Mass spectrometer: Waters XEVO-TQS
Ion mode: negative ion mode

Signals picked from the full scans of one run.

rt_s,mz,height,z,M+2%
984,94.744,1.4e7,-,-
984,94.872,1.3e7,-,-
984,94.936,1.3e7,-,-
984,94.680,1.2e7,-,-
984,95.064,1.2e7,-,-
984,95.256,1.1e7,-,-
984,94.616,1.1e7,-,-
984,155.118,1.1e7,-,-
984,154.798,9.8e6,-,-
984,154.734,9.1e6,-,-
984,94.552,8.6e6,-,-
984,119.201,7.5e6,-,-
984,196.604,7.4e6,-,-
984,76.625,6.9e6,-,-
984,94.488,6.1e6,-,-
984,155.246,5.7e6,-,-
984,154.478,5.6e6,-,-
984,95.320,5.2e6,-,-
987,172.788,1.8e7,-,-
987,172.724,1.7e7,-,-
987,172.980,1.7e7,-,-
987,172.916,1.7e7,-,-
987,173.044,1.5e7,-,-
987,172.596,1.4e7,-,-
987,95.192,1.4e7,-,-
987,95.000,1.4e7,-,-
987,173.172,1.3e7,-,-
987,95.128,1.3e7,-,-
987,76.945,1.3e7,-,-
987,172.532,1.1e7,-,-
987,155.054,1.1e7,-,-
987,119.137,1.0e7,-,-
987,154.606,9.9e6,-,-
987,76.881,9.6e6,-,-
987,172.468,9.2e6,-,-
987,154.670,9.1e6,-,-
987,119.073,9.1e6,-,-
987,76.753,8.3e6,-,-
987,118.817,7.9e6,-,-
987,76.561,7.7e6,-,-
987,76.689,7.6e6,-,-
987,77.009,7.4e6,-,-
987,76.817,7.4e6,-,-
987,77.137,7.3e6,-,-
987,154.542,6.6e6,-,-
987,118.753,6.4e6,-,-
987,172.404,5.3e6,-,-
987,76.497,5.3e6,-,-
987,234.824,4.5e6,-,-
989,232.775,2.4e7,-,-
989,172.852,1.9e7,-,-
989,232.455,1.5e7,-,-
989,197.116,1.1e7,-,-
989,154.990,1.1e7,-,-
989,338.789,1.1e7,-,-
989,292.697,1.0e7,-,-
989,196.860,1.0e7,-,-
989,154.862,9.9e6,-,-
989,119.009,9.6e6,-,-
989,196.668,8.9e6,-,-
989,119.265,7.5e6,-,-
989,77.073,7.0e6,-,-
989,233.352,6.3e6,-,-
989,314.590,5.8e6,-,-
989,118.625,5.4e6,-,-
989,254.542,4.8e6,-,-
989,258.767,4.7e6,-,-
992,232.839,2.4e7,-,-
992,256.911,1.9e7,-,-
992,172.660,1.7e7,-,-
992,233.224,1.7e7,-,-
992,257.039,1.7e7,-,-
992,256.655,1.6e7,-,-
992,257.167,1.6e7,-,-
992,256.590,1.5e7,-,-
992,256.526,1.3e7,-,-
992,197.052,1.3e7,-,-
992,118.945,1.3e7,-,-
992,256.462,1.3e7,-,-
992,173.236,1.2e7,-,-
992,154.926,1.2e7,-,-
992,196.988,1.1e7,-,-
992,196.924,1.1e7,-,-
992,292.633,1.1e7,-,-
992,339.237,1.0e7,-,-
992,196.732,1.0e7,-,-
992,293.145,9.6e6,-,-
992,257.295,9.0e6,-,-
992,118.881,8.6e6,-,-
992,155.182,7.4e6,-,-
992,173.300,7.3e6,-,-
992,118.689,6.7e6,-,-
992,292.377,5.6e6,-,-
992,233.992,5.4e6,-,-
992,258.959,5.3e6,-,-
992,196.476,5.1e6,-,-
992,234.632,4.9e6,-,-
992,77.201,4.7e6,-,-
994,232.903,2.8e7,-,-
994,232.967,2.7e7,-,-
994,233.031,2.7e7,-,-
994,232.647,2.6e7,-,-
994,233.096,2.6e7,-,-
994,232.711,2.4e7,-,-
994,233.160,2.3e7,-,-
994,232.583,2.2e7,-,-
994,173.108,1.6e7,-,-
994,233.288,1.1e7,-,-
994,196.796,1.0e7,-,-
994,197.180,1.0e7,-,-
994,292.953,9.9e6,-,-
994,257.359,6.0e6,-,-
994,292.441,6.0e6,-,-
994,257.999,5.2e6,-,-
994,235.144,5.1e6,-,-
994,314.847,5.1e6,-,-
994,234.184,5.0e6,-,-
994,257.487,5.0e6,-,-
994,233.864,4.8e6,-,-
994,220.868,4.5e6,-,-
997,256.847,1.5e7,-,-
997,232.391,1.4e7,-,-
997,292.825,1.1e7,-,-
997,338.981,1.1e7,-,-
997,293.017,1.0e7,-,-
997,292.889,9.6e6,-,-
997,292.569,8.1e6,-,-
997,314.782,7.8e6,-,-
997,315.167,6.0e6,-,-
997,314.910,5.7e6,-,-
997,281.365,4.9e6,-,-
997,324.577,4.8e6,-,-
997,258.191,4.7e6,-,-
1000,232.519,1.9e7,-,-
1000,256.718,1.7e7,-,-
1000,292.505,6.9e6,-,-
1000,280.917,6.4e6,-,-
1000,234.952,6.2e6,-,-
1000,233.928,4.6e6,-,-
1000,257.935,4.6e6,-,-
1000,315.231,4.6e6,-,-
1002,325.409,1.1e7,-,-
1002,310.685,8.5e6,-,-
1002,197.308,6.9e6,-,-
1002,314.718,6.7e6,-,-
1002,196.540,6.4e6,-,-
1002,254.606,6.1e6,-,-
1002,216.835,5.0e6,-,-
1005,256.975,1.6e7,-,-
1005,256.783,1.6e7,-,-
1005,257.103,1.5e7,-,-
1005,257.231,1.2e7,-,-
1005,338.725,8.0e6,-,-
1005,216.899,6.9e6,-,-
1005,234.696,6.5e6,-,-
1005,315.039,5.8e6,-,-
1005,315.103,5.2e6,-,-
1005,216.771,5.0e6,-,-
1005,258.895,4.5e6,-,-
1008,256.398,8.4e6,-,-
1008,338.661,7.5e6,-,-
1008,220.996,6.5e6,-,-
1008,259.023,5.9e6,-,-
1008,257.615,5.7e6,-,-
1008,338.597,5.7e6,-,-
1008,258.063,5.2e6,-,-
1008,118.561,5.2e6,-,-
1008,234.056,5.0e6,-,-
1008,283.798,5.0e6,-,-
1008,234.120,4.8e6,-,-
1010,314.975,6.0e6,-,-
1010,314.654,5.5e6,-,-
1010,234.888,5.2e6,-,-
1013,292.761,1.0e7,-,-
1013,339.429,8.7e6,-,-
1013,284.246,5.9e6,-,-
1013,235.080,5.3e6,-,-
1013,235.016,5.1e6,-,-
1016,178.870,9.7e6,-,-
1016,293.081,9.7e6,-,-
1018,338.917,9.9e6,-,-
1018,256.334,6.0e6,-,-
1018,281.173,5.7e6,-,-
1018,168.691,4.6e6,-,-
1021,280.853,5.7e6,-,-
1021,336.996,4.9e6,-,-
1023,197.244,8.3e6,-,-
1023,276.948,5.0e6,-,-
1023,234.760,5.0e6,-,-
1023,216.642,4.9e6,-,-
1023,221.124,4.7e6,-,-
1023,140.777,4.7e6,-,-
1026,324.961,1.3e7,-,-
1026,216.707,5.7e6,-,-
1029,281.301,5.6e6,-,-
1029,280.789,5.6e6,-,-
1031,339.109,1.4e7,-,-
1031,339.173,1.2e7,-,-
1034,310.941,1.1e7,-,-
1034,293.273,7.3e6,-,-
